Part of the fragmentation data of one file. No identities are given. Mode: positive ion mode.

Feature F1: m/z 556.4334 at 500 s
TALL, over 50%: m/z 556.4330
SHORT, up to 15%: m/z 61.8263

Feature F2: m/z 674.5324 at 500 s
TALL, over 50%: m/z 674.5324
SHORT, up to 15%: m/z 74.9487	560.4288

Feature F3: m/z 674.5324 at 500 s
TALL, over 50%: m/z 674.5336
SHORT, up to 15%: m/z 74.9488

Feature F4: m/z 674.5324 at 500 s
TALL, over 50%: m/z 74.9445	338.3419	504.3649

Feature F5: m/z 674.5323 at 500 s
TALL, over 50%: m/z 674.5335
SHORT, up to 15%: m/z 74.9488

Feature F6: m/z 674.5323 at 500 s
TALL, over 50%: m/z 674.5328

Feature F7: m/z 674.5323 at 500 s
TALL, over 50%: m/z 534.4515	556.4333	674.5323
MEDIUM, 15 to 50%: m/z 535.4549	557.4367	634.5402
SHORT, up to 15%: m/z 536.4581	558.4396	560.4308	635.5435	638.5345	639.5383

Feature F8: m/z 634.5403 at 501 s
TALL, over 50%: m/z 616.5297	634.5453
MEDIUM, 15 to 50%: m/z 94.0650	304.2271	450.3936	598.5187

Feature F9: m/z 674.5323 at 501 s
TALL, over 50%: m/z 674.5319
SHORT, up to 15%: m/z 74.9487	490.3862	560.4274

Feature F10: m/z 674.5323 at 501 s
TALL, over 50%: m/z 674.5338
SHORT, up to 15%: m/z 74.9488

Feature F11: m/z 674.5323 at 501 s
TALL, over 50%: m/z 74.9444	338.3417
MEDIUM, 15 to 50%: m/z 74.9487	504.3657

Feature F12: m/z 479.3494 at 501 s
TALL, over 50%: m/z 479.3497
SHORT, up to 15%: m/z 461.3392

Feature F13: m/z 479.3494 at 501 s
TALL, over 50%: m/z 479.3498
SHORT, up to 15%: m/z 95.0855

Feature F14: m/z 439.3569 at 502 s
TALL, over 50%: m/z 67.0542	69.0699	81.0699	93.0699	95.0855	105.0698	107.0855	109.1012	439.3603
MEDIUM, 15 to 50%: m/z 119.0856	147.1168

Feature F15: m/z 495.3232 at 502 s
TALL, over 50%: m/z 495.3232

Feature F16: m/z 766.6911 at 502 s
TALL, over 50%: m/z 766.6914

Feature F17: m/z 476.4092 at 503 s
TALL, over 50%: m/z 59.0492

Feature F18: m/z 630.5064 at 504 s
TALL, over 50%: m/z 630.5064

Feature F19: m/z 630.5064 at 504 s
TALL, over 50%: m/z 630.5057

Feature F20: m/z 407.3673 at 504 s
TALL, over 50%: m/z 407.3693

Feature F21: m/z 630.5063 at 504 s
TALL, over 50%: m/z 630.5061

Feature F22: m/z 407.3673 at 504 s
TALL, over 50%: m/z 407.3673

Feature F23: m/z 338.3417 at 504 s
TALL, over 50%: m/z 338.3418

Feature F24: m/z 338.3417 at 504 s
TALL, over 50%: m/z 69.0699	338.3415

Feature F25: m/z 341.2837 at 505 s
TALL, over 50%: m/z 341.2837

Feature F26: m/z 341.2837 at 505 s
TALL, over 50%: m/z 341.2830
MEDIUM, 15 to 50%: m/z 193.1588

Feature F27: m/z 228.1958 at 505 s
TALL, over 50%: m/z 228.1958

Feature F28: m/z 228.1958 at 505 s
TALL, over 50%: m/z 95.0856	175.1483	228.1961

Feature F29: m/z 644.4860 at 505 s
TALL, over 50%: m/z 644.4864

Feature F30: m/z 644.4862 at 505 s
TALL, over 50%: m/z 644.4864
SHORT, up to 15%: m/z 71.6101

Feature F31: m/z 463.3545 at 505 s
TALL, over 50%: m/z 463.3544
SHORT, up to 15%: m/z 51.4840

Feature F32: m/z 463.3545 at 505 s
TALL, over 50%: m/z 463.3544
SHORT, up to 15%: m/z 51.4841

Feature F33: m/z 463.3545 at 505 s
TALL, over 50%: m/z 463.3543

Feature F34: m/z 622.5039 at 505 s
TALL, over 50%: m/z 184.0734	604.4926

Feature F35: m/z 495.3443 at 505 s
TALL, over 50%: m/z 495.3445

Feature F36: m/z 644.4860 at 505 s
TALL, over 50%: m/z 338.3418
MEDIUM, 15 to 50%: m/z 339.3450
SHORT, up to 15%: m/z 340.3483

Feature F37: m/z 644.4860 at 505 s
TALL, over 50%: m/z 644.4860
SHORT, up to 15%: m/z 71.6100

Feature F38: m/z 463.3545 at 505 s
TALL, over 50%: m/z 463.3546
SHORT, up to 15%: m/z 51.4840

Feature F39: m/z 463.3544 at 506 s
TALL, over 50%: m/z 463.3545

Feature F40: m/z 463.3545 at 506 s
TALL, over 50%: m/z 463.3542
SHORT, up to 15%: m/z 51.4840

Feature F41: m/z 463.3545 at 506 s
TALL, over 50%: m/z 463.3543
SHORT, up to 15%: m/z 51.4840

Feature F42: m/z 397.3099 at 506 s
TALL, over 50%: m/z 397.3099

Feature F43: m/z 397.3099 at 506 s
TALL, over 50%: m/z 397.3093
MEDIUM, 15 to 50%: m/z 379.2993

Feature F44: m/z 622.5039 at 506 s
TALL, over 50%: m/z 184.0735	604.4928

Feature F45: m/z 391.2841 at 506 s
TALL, over 50%: m/z 391.2841

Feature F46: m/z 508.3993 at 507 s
TALL, over 50%: m/z 508.3993

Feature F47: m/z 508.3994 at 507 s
TALL, over 50%: m/z 75.0440
MEDIUM, 15 to 50%: m/z 59.0491	81.0698	95.0855	508.3984

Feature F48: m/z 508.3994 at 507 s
TALL, over 50%: m/z 75.0441
MEDIUM, 15 to 50%: m/z 59.0492	81.0698	508.4001

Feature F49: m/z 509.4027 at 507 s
TALL, over 50%: m/z 59.0491	491.4286

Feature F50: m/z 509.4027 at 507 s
TALL, over 50%: m/z 59.0492	491.4286

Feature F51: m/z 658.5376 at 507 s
TALL, over 50%: m/z 658.5388
SHORT, up to 15%: m/z 73.1715	640.5305

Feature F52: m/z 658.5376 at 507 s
TALL, over 50%: m/z 658.5384
SHORT, up to 15%: m/z 73.1715

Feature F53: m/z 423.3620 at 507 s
TALL, over 50%: m/z 423.3623
SHORT, up to 15%: m/z 109.1012

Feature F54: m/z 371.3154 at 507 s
TALL, over 50%: m/z 371.3154

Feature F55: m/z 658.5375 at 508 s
TALL, over 50%: m/z 658.5387
SHORT, up to 15%: m/z 73.1715

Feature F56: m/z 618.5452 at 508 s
TALL, over 50%: m/z 600.5383

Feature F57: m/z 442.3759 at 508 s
TALL, over 50%: m/z 442.3764
MEDIUM, 15 to 50%: m/z 424.3644

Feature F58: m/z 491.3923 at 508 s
TALL, over 50%: m/z 490.3888
MEDIUM, 15 to 50%: m/z 491.3921

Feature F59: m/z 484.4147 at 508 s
TALL, over 50%: m/z 484.4146

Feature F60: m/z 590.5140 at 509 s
TALL, over 50%: m/z 572.5040
MEDIUM, 15 to 50%: m/z 590.5173
